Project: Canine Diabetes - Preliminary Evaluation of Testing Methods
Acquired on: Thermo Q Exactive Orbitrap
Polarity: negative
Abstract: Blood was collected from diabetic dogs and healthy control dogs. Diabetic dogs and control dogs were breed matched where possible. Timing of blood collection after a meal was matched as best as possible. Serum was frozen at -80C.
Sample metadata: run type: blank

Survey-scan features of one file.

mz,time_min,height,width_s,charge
269.2120,14.81,3.8e4,2,-
147.0675,14.81,3.0e4,2,-
507.1218,14.81,5.7e4,3,-
509.1241,14.82,7.2e4,151,1
135.0202,14.82,2.3e4,2,-
900.5008,14.82,8.0e4,97,-
116.7955,14.83,5.9e4,2,-
258.8447,14.83,2.4e4,4,-
171.8314,14.83,5.8e4,96,-
311.2017,14.83,3.5e4,2,1
90.9806,14.83,2.6e4,1,-
345.1858,14.84,6.9e4,2,1
112.9986,14.84,1.0e5,11,-
794.5365,14.84,3.0e4,2,-
928.5267,14.84,3.0e4,2,-
329.2335,14.85,2.7e4,4,-
116.8954,14.86,1.5e5,4,-
138.0672,14.86,4.9e4,5,-
95.0248,14.86,3.4e4,2,-
113.0355,14.86,2.8e4,4,-
104.0252,14.87,4.1e4,2,-
82.0294,14.87,3.2e4,2,-
90.0094,14.87,3.2e4,1,-
133.0406,14.87,2.4e4,2,-
163.0625,14.88,1.2e5,3,-
149.0467,14.88,6.7e4,5,-
171.0673,14.88,6.4e4,2,-
117.0599,14.88,6.3e4,4,-
150.0671,14.88,4.8e4,1,-
147.0674,14.88,4.7e4,3,-
175.0624,14.88,4.6e4,1,-
172.0629,14.88,3.8e4,1,-
189.0782,14.88,3.2e4,2,-
191.0573,14.88,3.2e4,3,-
120.0203,14.88,3.0e4,3,-
164.0465,14.88,2.9e4,2,-
134.0724,14.88,2.8e4,1,-
146.0723,14.88,2.3e4,2,-
225.0893,14.88,2.3e4,1,-
299.2592,14.88,4.6e4,3,-
116.9620,14.88,1.5e5,16,-
142.0410,14.90,3.9e4,3,-
148.0517,14.90,7.7e4,5,-
186.0786,14.90,4.8e4,1,-
175.0624,14.90,3.8e4,2,-
158.0471,14.90,3.0e4,3,-
82.9537,14.90,2.6e4,1,-
162.0673,14.91,2.5e4,2,-
177.0781,14.91,2.5e4,4,-
94.9804,14.91,2.6e4,4,-
773.5831,14.91,2.5e4,3,-
899.4944,14.91,1.3e5,89,-
117.0201,14.92,6.8e4,3,-
159.0675,14.92,6.1e4,2,-
205.9373,14.92,4.1e4,2,-
104.0251,14.92,3.8e4,1,-
198.0784,14.92,3.2e4,2,-
155.0362,14.92,3.1e4,2,-
135.0311,14.92,2.9e4,4,-
184.0628,14.92,2.6e4,1,-
121.0406,14.92,2.6e4,2,-
144.0565,14.92,3.1e4,2,-
116.8954,14.93,1.4e5,4,-
116.7953,14.93,7.7e4,3,-
90.9806,14.93,2.7e4,8,-
130.9364,14.93,3.1e4,9,-
83.9301,14.93,3.0e4,4,-
137.8981,14.93,2.8e4,6,-
117.0603,14.94,1.1e5,2,-
240.9103,14.94,2.4e4,2,-
117.0628,14.94,5.9e4,1,-
792.5329,14.94,4.4e4,8,-
249.1494,14.96,7.6e4,3,1
297.2433,14.96,5.8e4,2,-
879.5953,14.96,2.9e4,8,-
116.9618,14.97,1.4e5,3,-
806.5827,14.97,4.5e4,67,-
134.0725,14.97,3.4e4,2,-
240.9105,14.97,2.8e4,1,-
553.1319,14.97,2.7e4,3,-
875.5657,14.97,7.1e4,30,-
104.0252,14.97,4.2e4,2,-
125.0358,14.97,3.7e4,2,-
90.0094,14.97,3.5e4,1,-
150.0672,14.97,3.4e4,3,-
140.0467,14.97,2.7e4,2,-
127.0515,14.97,2.3e4,2,-
874.5627,14.98,1.3e5,33,-
116.7955,14.98,5.4e4,2,-
164.8389,14.98,3.2e4,8,-
793.5355,14.98,2.5e4,6,-
197.8078,14.99,5.2e4,8,-
153.8685,14.99,1.5e5,177,-
195.8110,14.99,3.4e4,8,-
157.8627,14.99,2.4e4,1,-
214.8593,15.00,1.4e5,162,-
155.8657,15.00,9.0e4,173,-
215.8572,15.00,3.1e4,3,-
98.0244,15.00,3.1e4,2,-
178.8422,15.00,2.6e4,3,-
882.6169,15.01,3.4e4,6,-
921.5676,15.01,3.3e4,11,-
186.0784,15.02,3.1e4,2,-
142.0409,15.02,3.9e4,2,-
175.0625,15.02,3.9e4,1,-
144.0566,15.02,2.9e4,3,-
838.5953,15.02,2.4e4,2,-
114.0196,15.03,4.0e4,12,-
116.9616,15.03,1.5e5,4,-
240.9105,15.04,2.4e4,2,-
172.0629,15.05,2.9e4,4,-
202.0732,15.05,2.4e4,2,-
155.0362,15.05,2.4e4,2,-
117.0604,15.07,8.4e4,1,-
966.4779,15.07,2.8e4,4,-
116.7981,15.07,5.1e4,3,-
88.0036,15.07,2.9e4,1,-
163.9313,15.07,2.5e4,2,-
299.2591,15.08,4.1e4,3,-
742.5380,15.08,3.1e4,4,-
834.6143,15.08,2.7e4,2,-
297.2433,15.08,7.2e4,2,1
271.2278,15.08,1.3e5,3,1
876.5730,15.08,4.0e4,16,1
810.5658,15.08,3.2e4,5,1
794.5357,15.08,2.6e4,2,-
83.9301,15.09,3.1e4,3,-
842.5468,15.09,3.9e4,35,-
95.0249,15.09,3.2e4,4,-
250.8872,15.09,2.5e4,1,-
90.0093,15.10,5.6e4,1,-
104.0252,15.10,5.0e4,1,-
105.0455,15.10,4.7e4,6,-
186.9138,15.10,2.9e4,1,-
820.5588,15.10,2.4e4,2,-
112.9986,15.11,9.6e4,7,-
82.0406,15.11,3.4e4,5,-
90.0093,15.12,4.3e4,1,-
186.0785,15.12,4.2e4,3,-
82.0295,15.12,3.7e4,2,-
134.0724,15.12,3.6e4,1,-
135.0311,15.12,2.7e4,2,-
116.9615,15.13,1.5e5,9,-
117.0603,15.13,8.0e4,3,-
269.2121,15.13,6.2e4,2,-
100.9051,15.13,2.6e4,1,-
117.0627,15.13,3.8e4,2,-
344.2804,15.14,2.5e4,2,-
80.9744,15.14,8.2e4,54,-
159.0674,15.15,4.5e4,7,-
172.0628,15.15,3.8e4,2,-
173.0826,15.15,2.5e4,3,-
189.0779,15.15,2.4e4,2,-
186.0784,15.15,4.6e4,1,-
134.0724,15.15,3.1e4,2,-
140.0468,15.15,2.7e4,1,-
184.0629,15.15,2.5e4,2,-
793.5367,15.15,2.5e4,3,-
121.0406,15.15,2.5e4,2,-
177.0783,15.16,2.9e4,2,-
258.8448,15.17,2.9e4,4,-
221.8495,15.17,2.8e4,1,-
264.1604,15.19,2.9e4,3,-
117.0603,15.19,1.0e5,1,-
116.7952,15.19,8.5e4,2,-
510.1270,15.19,3.1e4,11,-
116.7987,15.20,5.1e4,2,-
172.0629,15.20,2.9e4,2,-
116.8949,15.21,1.6e5,22,-
316.7791,15.21,5.0e4,33,-
90.9805,15.21,2.8e4,5,-
176.8431,15.21,3.4e4,1,-
816.5244,15.22,5.3e4,23,-
144.9917,15.22,3.7e4,19,-
840.5794,15.22,2.4e4,2,-
896.4806,15.22,3.0e4,5,-
845.5634,15.22,2.9e4,3,-
591.3901,15.22,2.6e4,7,-
903.5210,15.22,2.4e4,2,-
116.9603,15.23,1.2e5,2,-
83.9300,15.23,2.9e4,2,-
222.8472,15.24,2.6e4,1,-
150.9978,15.24,2.5e4,4,-
117.0603,15.24,9.1e4,1,-
172.0628,15.24,5.6e4,1,-
175.0625,15.24,4.9e4,1,-
147.0674,15.24,4.6e4,2,-
119.0248,15.24,3.8e4,2,-
184.0627,15.24,3.7e4,1,-
125.0358,15.24,3.5e4,3,-
187.0623,15.24,2.7e4,2,-
210.0783,15.24,2.5e4,2,-
140.0467,15.24,2.5e4,1,-
213.0894,15.24,2.3e4,1,-
116.7956,15.24,7.9e4,1,-
161.0463,15.24,4.9e4,3,-
127.0514,15.24,3.1e4,2,-
194.9736,15.24,3.0e4,2,-
113.0355,15.24,2.7e4,2,-
155.0362,15.24,2.7e4,2,-
162.0673,15.24,2.5e4,1,-
202.0733,15.24,2.3e4,2,-
90.0093,15.25,4.4e4,1,-
778.5583,15.26,2.7e4,2,-
94.9804,15.26,3.0e4,4,-
924.5069,15.27,1.1e5,72,-
903.5233,15.28,3.6e4,1,-
98.0244,15.28,3.0e4,4,-
137.0354,15.29,2.9e4,3,-
157.0518,15.30,1.6e5,2,-
132.0566,15.30,1.6e5,2,-
171.0675,15.30,1.2e5,1,-
159.0675,15.30,1.0e5,1,-
148.0517,15.30,1.0e5,2,-
121.0520,15.30,9.9e4,3,-
186.0783,15.30,8.9e4,1,-
108.0202,15.30,8.3e4,2,-
147.0674,15.30,8.1e4,1,-
123.0564,15.30,8.0e4,3,-
149.0466,15.30,6.8e4,3,-
90.0093,15.30,6.1e4,1,-
172.0628,15.30,5.9e4,1,-
175.0624,15.30,5.9e4,1,-
150.0670,15.30,5.9e4,1,-
138.0671,15.30,5.8e4,2,-
104.0252,15.30,5.8e4,1,-
158.0471,15.30,5.1e4,3,-
144.0565,15.30,5.0e4,1,-
119.0247,15.30,4.8e4,1,-
194.9737,15.30,4.7e4,1,-
191.0573,15.30,4.4e4,2,-
202.0735,15.30,4.4e4,1,-
198.0783,15.30,4.3e4,1,-
95.0248,15.30,4.2e4,1,-
82.0294,15.30,4.2e4,1,-
173.0829,15.30,4.1e4,1,-
125.0358,15.30,4.1e4,1,-
121.0405,15.30,3.9e4,1,-
164.0466,15.30,3.7e4,2,-
140.0467,15.30,3.7e4,2,-
189.0780,15.30,3.7e4,1,-
120.0203,15.30,3.5e4,3,-
160.0516,15.30,3.5e4,1,-
187.0623,15.30,3.2e4,3,-
210.0784,15.30,3.1e4,2,-
97.0406,15.30,3.0e4,3,-
160.0627,15.30,2.9e4,1,-
161.0831,15.30,2.8e4,2,-
82.0406,15.30,2.8e4,3,-
190.0733,15.30,2.7e4,2,-
169.0518,15.30,2.7e4,3,-
173.0467,15.30,2.7e4,1,-
213.0895,15.30,2.7e4,2,-
810.5655,15.30,2.7e4,3,-
225.0894,15.30,2.6e4,2,-
110.0442,15.30,2.6e4,2,-
152.0464,15.30,2.5e4,2,-
183.0674,15.30,2.5e4,2,-
196.0626,15.30,2.4e4,1,-
141.0206,15.30,2.4e4,1,-
117.0604,15.31,1.3e5,1,-
127.0515,15.31,2.9e4,2,-
533.1822,15.31,2.3e4,2,-
116.7983,15.31,9.1e4,1,-
162.8424,15.31,2.4e4,3,-
162.0672,15.32,3.5e4,1,-
146.0723,15.32,3.2e4,1,-
155.0363,15.32,3.0e4,2,-
299.2592,15.32,2.7e4,2,-
116.9619,15.32,1.5e5,11,-
134.0725,15.32,5.1e4,2,-
184.0627,15.32,3.5e4,2,-
156.0566,15.32,3.5e4,1,-
177.0781,15.32,2.9e4,1,-
133.0406,15.32,2.6e4,3,-
798.5296,15.33,3.3e4,6,-
846.5622,15.34,2.4e4,2,-
100.9054,15.34,2.3e4,11,-
161.0829,15.35,2.6e4,1,-
320.8904,15.35,2.4e4,2,-
925.5092,15.35,7.4e4,87,-
90.0093,15.35,4.3e4,1,-
83.9300,15.36,3.5e4,6,-
186.9141,15.36,2.5e4,1,-
130.9364,15.37,2.6e4,6,-
117.0598,15.38,1.1e5,1,-
116.7950,15.38,8.7e4,1,-
116.7976,15.39,9.3e4,1,-
435.3478,15.39,7.5e4,12,1
900.5811,15.39,2.6e4,4,-
90.0093,15.39,2.6e4,1,-
83.9301,15.40,3.5e4,7,-
112.9987,15.41,1.0e5,6,-
91.0298,15.41,1.3e5,15,-
104.0252,15.41,1.0e5,1,-
108.0202,15.41,9.9e4,2,-
95.0248,15.41,7.2e4,1,-
138.0672,15.41,6.5e4,2,-
147.0674,15.41,5.4e4,2,-
186.0784,15.41,5.4e4,1,-
172.0628,15.41,5.3e4,2,-
97.0406,15.41,4.4e4,1,-
125.0357,15.41,4.2e4,2,-
134.0724,15.41,4.2e4,2,-
164.0466,15.41,4.2e4,2,-
82.0294,15.41,4.1e4,2,-
80.0249,15.41,3.9e4,2,-
173.0827,15.41,3.8e4,1,-
113.0355,15.41,3.7e4,2,-
135.0311,15.41,3.1e4,1,-
140.0467,15.41,3.0e4,2,-
198.0784,15.41,3.0e4,2,-
173.0465,15.41,2.8e4,1,-
177.0781,15.41,2.8e4,2,-
160.0627,15.41,2.8e4,1,-
810.5662,15.41,2.6e4,5,-
202.0734,15.41,2.6e4,2,-
161.0830,15.41,2.4e4,2,-
194.9735,15.42,3.6e4,3,-
151.0148,15.42,2.4e4,2,-
141.0669,15.42,3.5e4,5,-
116.7946,15.43,8.0e4,1,-
117.0606,15.43,1.0e5,2,-
843.5510,15.43,2.5e4,1,-
116.9641,15.43,1.0e5,3,-
116.7982,15.43,6.4e4,2,-
777.5494,15.43,2.6e4,2,-
801.5483,15.44,4.8e4,49,-
82.0406,15.44,3.3e4,3,-
220.1468,15.44,6.2e4,3,-
116.8948,15.45,1.6e5,12,-
195.8110,15.45,3.3e4,12,-
320.7746,15.45,2.4e4,2,-
258.9156,15.46,3.4e4,19,-
90.9802,15.46,3.0e4,9,-
299.9191,15.46,2.6e4,6,-
75.0082,15.47,2.5e4,2,-
117.0608,15.47,9.0e4,1,-
80.0249,15.47,2.5e4,2,-
116.7975,15.48,6.5e4,4,-
90.0093,15.48,1.0e5,1,-
104.0252,15.48,6.9e4,2,-
186.0783,15.48,3.9e4,2,-
111.0198,15.48,3.3e4,9,-
84.0279,15.48,2.5e4,2,-
184.0628,15.49,3.6e4,1,-
155.0363,15.49,2.7e4,2,-
175.0624,15.49,3.7e4,2,-
198.0783,15.49,2.3e4,2,-
254.8518,15.50,5.3e4,82,-
221.8493,15.50,2.7e4,4,-
112.9987,15.51,1.1e5,15,-
117.0623,15.52,6.3e4,1,-
186.0784,15.53,6.5e4,1,-
90.0093,15.53,5.4e4,1,-
175.0625,15.53,4.5e4,1,-
144.0567,15.53,3.7e4,2,-
202.0733,15.53,3.3e4,1,-
110.0440,15.53,3.1e4,2,-
159.0312,15.53,3.0e4,1,-
196.0628,15.53,2.5e4,2,-
196.9718,15.53,2.4e4,2,-
258.8450,15.53,2.7e4,4,-
90.0093,15.56,5.2e4,2,-
82.9537,15.56,3.3e4,4,-
510.1268,15.56,2.7e4,5,-
116.7954,15.56,1.2e5,2,-
817.5328,15.56,2.9e4,1,-
776.5443,15.57,4.8e4,61,-
116.9615,15.57,1.5e5,7,1
117.0634,15.57,6.2e4,2,-
877.5052,15.58,2.5e4,2,-
269.1313,15.58,3.3e4,13,-
792.5317,15.58,3.1e4,7,-
162.0673,15.58,2.8e4,2,-
117.0602,15.59,1.2e5,2,1
90.0093,15.59,8.3e4,1,-
171.0674,15.59,7.6e4,4,-
147.0675,15.59,7.5e4,2,-
159.0675,15.59,7.4e4,2,-
150.0671,15.59,5.6e4,2,-
191.0573,15.59,5.3e4,3,-
175.0625,15.59,5.1e4,2,-
177.0782,15.59,4.8e4,2,-
164.0466,15.59,4.8e4,1,-
95.0248,15.59,3.9e4,3,-
120.0203,15.59,3.9e4,4,-
144.0565,15.59,3.9e4,2,-
189.0780,15.59,3.2e4,1,-
190.0734,15.59,3.0e4,2,-
184.0627,15.59,2.9e4,2,-
133.0405,15.59,2.9e4,2,-
160.0628,15.59,2.5e4,2,-
320.8907,15.60,2.9e4,2,-
117.0622,15.60,9.0e4,1,-
116.7984,15.60,9.0e4,2,-
857.6025,15.60,5.2e4,116,-
88.0036,15.60,2.5e4,2,-
844.5590,15.60,5.4e4,71,1
871.5544,15.60,2.6e4,2,-
